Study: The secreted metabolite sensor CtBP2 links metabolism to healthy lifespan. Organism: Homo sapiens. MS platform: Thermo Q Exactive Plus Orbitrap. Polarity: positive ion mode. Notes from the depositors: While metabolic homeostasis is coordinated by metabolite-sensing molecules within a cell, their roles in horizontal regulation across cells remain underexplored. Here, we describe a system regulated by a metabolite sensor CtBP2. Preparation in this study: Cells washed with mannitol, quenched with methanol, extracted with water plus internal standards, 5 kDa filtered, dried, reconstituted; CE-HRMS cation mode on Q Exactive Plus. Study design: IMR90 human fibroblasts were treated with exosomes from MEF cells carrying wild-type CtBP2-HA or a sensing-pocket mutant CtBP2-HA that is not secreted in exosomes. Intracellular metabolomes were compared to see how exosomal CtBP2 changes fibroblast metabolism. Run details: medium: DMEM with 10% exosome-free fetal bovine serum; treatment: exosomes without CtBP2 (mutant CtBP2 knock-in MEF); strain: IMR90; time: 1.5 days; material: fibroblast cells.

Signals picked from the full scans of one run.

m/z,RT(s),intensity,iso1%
122.027,535,2.2e4,-
182.345,535,2.2e4,-
120.056,535,2.1e4,-
137.059,535,1.4e4,-
66.063,535,1.3e4,-
181.817,535,1.3e4,-
329.133,536,5.2e4,13
370.185,536,1.5e4,-
152.107,536,1.4e4,-
803.101,537,1.1e5,23
61.028,537,7.2e4,-
175.108,537,2.5e4,-
122.027,537,2.0e4,-
420.259,537,1.5e4,-
382.185,537,1.5e4,-
77.038,537,1.4e4,-
311.123,537,1.4e4,-
573.724,537,1.3e4,76
366.201,537,1.6e4,16
394.181,537,1.2e4,-
347.126,538,1.8e4,-
69.113,538,2.0e4,-
130.050,539,4.8e4,-
363.187,539,2.7e4,16
306.093,539,1.6e4,13
189.123,539,5.7e4,11
141.091,541,1.5e4,-
361.171,541,1.5e4,19
137.046,541,8.5e4,6
401.214,541,1.5e4,13
268.115,541,1.3e4,-
69.113,542,3.9e4,-
406.181,542,2.1e4,18
218.138,542,1.5e4,-
157.086,542,1.3e4,-
382.196,543,1.3e4,24
659.984,544,4.2e4,-
168.979,544,3.0e4,-
198.065,546,1.4e4,24
377.202,546,1.4e4,22
111.011,546,1.2e4,-
134.044,546,8.9e4,-
77.023,547,1.6e4,-
116.034,547,1.6e4,-
369.132,548,1.7e4,-
102.055,548,1.4e4,-
136.042,548,1.2e4,-
74.024,549,6.8e4,-
158.117,549,2.6e4,7
90.055,549,1.8e4,-
558.208,550,1.7e4,57
622.047,550,1.3e4,-
119.019,550,1.3e4,-
130.611,550,2.8e4,-
137.615,550,2.6e4,-
405.208,551,9.8e4,16
450.269,551,3.0e4,27
137.616,551,2.4e4,-
393.161,551,1.5e4,-
103.075,551,1.4e4,-
70.028,551,1.3e4,-
667.086,551,3.6e4,17
130.610,551,2.6e4,-
322.149,551,1.6e4,-
365.112,552,2.5e4,-
214.051,552,2.8e4,-
224.128,552,2.3e4,-
427.094,552,1.6e4,-
191.102,553,3.1e4,9
407.177,553,2.1e4,17
164.055,554,1.4e5,5
447.141,555,5.1e4,35
320.090,555,3.2e4,13
141.091,555,1.5e4,-
136.953,556,1.5e4,-
150.969,556,1.3e5,2
168.979,556,3.8e4,-
181.987,556,3.0e4,-
405.198,556,1.7e4,17
118.086,557,1.4e5,-
454.181,558,7.1e4,25
430.229,558,1.3e4,18
167.013,559,3.5e4,-
466.264,559,1.3e4,25
113.060,560,1.2e4,-
141.091,560,1.4e4,-
157.086,561,1.4e4,9
111.011,561,1.3e4,-
130.050,562,3.7e4,8
101.060,562,1.4e4,-
418.630,563,9.2e4,33
362.155,563,1.2e4,18
113.060,563,1.3e4,-
659.984,564,4.4e4,-
423.172,564,2.6e4,19
435.208,564,3.8e4,18
141.091,564,1.6e4,-
69.113,565,4.3e4,-
77.023,565,1.6e4,-
377.130,565,1.2e4,17
468.164,565,1.9e4,38
132.065,566,1.0e5,-
65.060,566,1.0e5,-
437.187,567,2.2e4,15
218.138,567,1.6e4,-
141.091,567,1.5e4,-
271.564,568,1.5e4,-
243.074,568,1.4e4,-
347.217,568,1.6e4,15
118.086,569,1.4e5,-
753.085,569,5.1e4,21
449.224,569,3.4e4,24
86.060,569,3.4e4,-
263.123,569,3.2e4,12
291.097,569,1.7e4,23
279.570,569,1.2e4,27
313.106,570,3.2e4,9
476.143,570,2.0e4,36
450.183,570,1.8e4,24
278.572,570,1.4e5,19
183.051,570,4.9e4,15
184.044,570,3.9e4,6
249.155,570,1.6e4,15
254.589,572,1.3e4,-
334.042,575,2.2e4,-
472.240,575,2.3e4,22
295.292,576,3.3e4,-
484.116,576,2.4e4,15
149.002,576,2.1e4,-
76.769,576,1.9e4,-
436.149,576,1.7e4,-
237.087,576,1.5e4,-
84.043,576,3.3e4,-
319.595,576,3.1e4,-
130.048,576,1.8e4,-
68.127,577,9.6e4,-
309.078,577,6.7e4,29
84.044,577,5.2e4,-
339.055,577,4.9e4,19
298.569,577,4.0e4,28
275.567,577,3.1e4,18
130.050,577,3.0e4,-
177.031,577,1.9e4,-
68.127,577,1.7e4,-
84.042,577,1.6e4,-
310.106,577,1.8e4,-
613.660,577,1.6e4,-
307.660,577,1.4e4,-
179.047,577,1.3e4,-
173.091,577,1.2e4,-
132.958,578,5.7e4,-
334.042,578,4.6e4,-
319.592,578,3.3e4,-
295.294,578,3.3e4,-
339.059,578,1.6e4,-
319.061,578,1.5e4,-
233.132,578,1.4e4,-
734.191,578,1.3e4,-
306.075,578,1.2e4,-
150.969,578,1.1e5,-
278.134,578,3.4e4,-
766.699,578,1.7e4,53
318.073,578,1.5e4,-
294.111,578,1.5e4,-
307.094,579,8.7e4,14
262.139,579,3.4e4,14
326.056,579,1.8e4,-
118.942,579,1.3e4,-
246.144,579,3.3e4,13
315.080,579,3.1e4,-
263.106,579,1.7e4,-
136.953,579,1.4e4,-
90.055,580,1.6e4,-
216.170,580,1.4e4,-
157.086,580,1.2e4,-
248.160,580,2.2e4,-
83.085,580,1.4e4,-
495.281,581,1.3e4,30
205.082,582,4.1e4,8
113.060,582,1.4e4,-
180.086,583,3.1e4,8
232.165,583,2.8e4,14
219.097,583,2.0e4,9
141.091,583,1.5e4,-
182.081,583,3.6e4,10
247.101,584,1.8e4,22
249.155,585,1.6e4,-
527.244,586,1.7e4,27
141.091,586,1.4e4,-
494.209,588,2.5e4,23
118.086,588,1.3e5,-
169.086,588,1.2e4,-
233.113,589,2.5e4,13
118.086,590,1.4e5,-
141.091,590,1.3e4,-
254.589,592,1.3e4,27
69.113,592,4.6e4,-
141.091,593,1.5e4,-
157.086,593,1.4e4,-
113.060,593,1.3e4,-
201.112,594,1.9e4,-
314.103,595,6.6e4,21
235.092,596,4.2e4,8
113.060,596,1.3e4,-
69.113,597,4.6e4,-
167.013,598,3.4e4,-
531.185,598,3.8e4,23
221.092,598,2.3e4,-
303.150,599,5.3e4,33
215.128,600,2.1e4,15
605.293,600,1.5e4,41
141.091,600,1.7e4,-
111.011,600,1.4e4,-
221.077,601,1.2e5,8
254.589,601,9.2e4,18
313.642,601,1.2e4,22
132.958,602,2.3e4,-
284.098,603,1.2e5,12
248.087,603,8.6e4,10
566.318,603,2.0e4,29
141.091,603,1.4e4,-
194.048,603,9.6e4,6
249.108,603,6.9e4,11
385.127,604,2.5e4,34
321.639,605,2.5e4,29
642.272,605,1.6e4,36
281.113,605,2.6e4,16
88.112,606,3.4e4,-
238.092,606,1.0e5,9
168.979,607,3.3e4,-
251.069,608,1.0e5,8
113.060,608,1.4e4,-
264.094,608,2.4e4,-
205.082,609,5.4e4,7
272.091,609,1.7e4,-
141.091,609,1.3e4,-
65.060,609,1.1e5,-
255.081,610,5.8e4,24
262.103,611,2.6e4,12
241.109,612,2.4e4,23
77.023,612,1.8e4,-
113.060,612,1.3e4,-
481.211,612,2.5e4,25
222.097,612,2.4e4,9
252.107,613,7.4e4,9
588.206,613,1.2e4,22
234.067,614,1.8e4,17
87.080,615,3.7e4,7
118.086,615,1.3e5,-
218.138,616,1.8e4,-
141.091,616,1.4e4,-
113.060,616,1.3e4,-
263.087,617,7.7e4,11
660.988,617,1.6e4,-
137.029,617,1.6e4,15
374.095,617,1.3e4,-
323.144,618,5.7e4,12
295.128,618,2.6e4,16
248.087,618,1.4e4,-
249.071,619,4.4e4,9
262.103,619,2.0e4,-
375.114,619,1.9e4,17
288.064,620,5.3e4,10
113.060,620,1.3e4,-
221.092,620,4.9e4,13
205.143,621,1.6e4,-
141.091,621,1.5e4,-
277.103,621,1.4e5,9
150.969,621,1.3e5,2
168.979,621,4.0e4,-
136.953,621,1.4e4,-
252.107,622,1.6e4,-
181.987,622,3.2e4,-
156.042,622,1.2e4,-
346.046,623,1.3e4,-
118.086,624,1.3e5,-
249.155,624,1.7e4,-
87.080,624,4.0e4,-
290.080,626,2.8e4,-
748.296,626,2.8e4,24
179.048,626,8.8e4,-
395.130,626,2.6e4,-
311.123,626,1.5e4,-
304.150,626,1.3e4,-
76.021,627,6.7e4,-
296.242,627,6.1e4,-
132.958,627,5.3e4,-
164.984,627,3.7e4,-
292.114,627,3.2e4,-
84.043,627,2.7e4,-
130.049,627,1.8e4,-
162.019,627,1.7e4,-
245.059,627,1.5e4,-
597.218,627,1.5e4,-
84.044,627,5.9e4,-
320.664,627,5.4e4,-
84.043,627,3.8e4,-
340.080,627,3.0e4,-
162.022,627,2.7e4,-
84.042,627,2.1e4,-
173.091,627,2.1e4,-
130.049,627,1.8e4,-
307.509,627,1.3e4,51
307.054,627,1.2e4,-
277.122,628,6.2e4,18
76.021,628,3.7e4,-
76.020,628,3.6e4,-
324.085,628,3.0e4,-
308.671,628,2.1e4,-
280.132,628,1.7e4,-
395.632,628,1.5e4,-
330.072,628,1.4e4,-
84.044,629,5.5e4,-
68.351,629,5.1e4,-
583.202,629,3.6e4,-
76.020,629,3.2e4,-
311.083,629,2.6e4,-
77.021,629,2.6e4,-
264.155,629,1.4e4,-
221.095,629,1.2e4,-
233.059,629,7.2e4,-
320.662,629,5.7e4,-
278.116,629,5.5e4,-
296.245,629,5.1e4,-
264.137,629,1.8e4,-
118.942,629,1.3e4,-
118.086,630,1.3e5,-
310.106,630,5.4e4,-
278.134,630,4.2e4,12
248.160,630,3.2e4,-
570.189,630,1.7e4,-
162.022,630,1.6e4,-
233.131,630,1.4e4,-
163.976,630,1.4e4,-
291.064,630,1.4e4,-
439.160,630,1.2e4,-
164.091,630,5.4e4,-
294.111,630,4.0e4,-
263.106,630,2.0e4,-
133.074,630,1.5e4,-
246.144,631,3.6e4,-
308.157,631,1.6e4,-
232.165,631,3.9e4,-
262.139,632,4.2e4,18
87.080,632,4.0e4,-
290.098,632,1.8e4,22
113.059,632,1.6e4,-
308.108,632,1.0e5,14
69.113,632,2.5e4,-
118.086,634,1.4e5,-
216.170,634,1.6e4,15
194.117,636,2.3e4,-
182.081,636,1.3e4,-
141.091,637,1.4e4,-
344.090,637,1.7e4,20
166.986,638,1.4e4,-
132.075,639,1.4e4,-
304.150,639,1.3e4,-
195.069,640,6.3e4,17
350.101,640,3.4e4,14
483.151,640,2.5e4,38
118.086,643,1.3e5,-
249.155,643,1.4e4,-
141.091,643,1.5e4,-
113.060,643,1.4e4,-
168.979,645,3.8e4,-
364.117,645,3.4e4,19
456.634,645,2.1e4,29
206.102,646,1.6e4,-
141.091,649,1.7e4,-
659.984,651,1.3e5,13
203.102,651,1.5e4,-
378.132,652,4.9e4,15
178.107,652,1.4e4,-
323.144,653,2.6e4,15
379.127,653,7.7e4,13
364.117,654,4.4e4,-
141.091,654,1.4e4,-
366.132,654,4.2e4,15
380.111,655,6.0e4,13
392.111,655,8.2e4,16
320.108,656,1.9e4,16
493.703,656,1.4e4,48
388.109,657,1.3e5,31
306.093,657,1.5e4,-
141.091,657,1.5e4,11
294.154,658,7.3e4,13
478.697,658,1.5e4,62
132.958,659,2.8e4,-
204.086,659,2.2e4,9
134.027,660,8.9e4,-
537.661,661,5.4e4,41
380.148,661,2.6e4,15
358.776,661,1.9e4,38
169.086,661,1.2e4,-
463.198,662,1.4e4,37
280.139,663,3.5e4,11
277.103,663,1.8e4,-
118.086,664,1.3e5,-
237.054,664,2.2e4,-
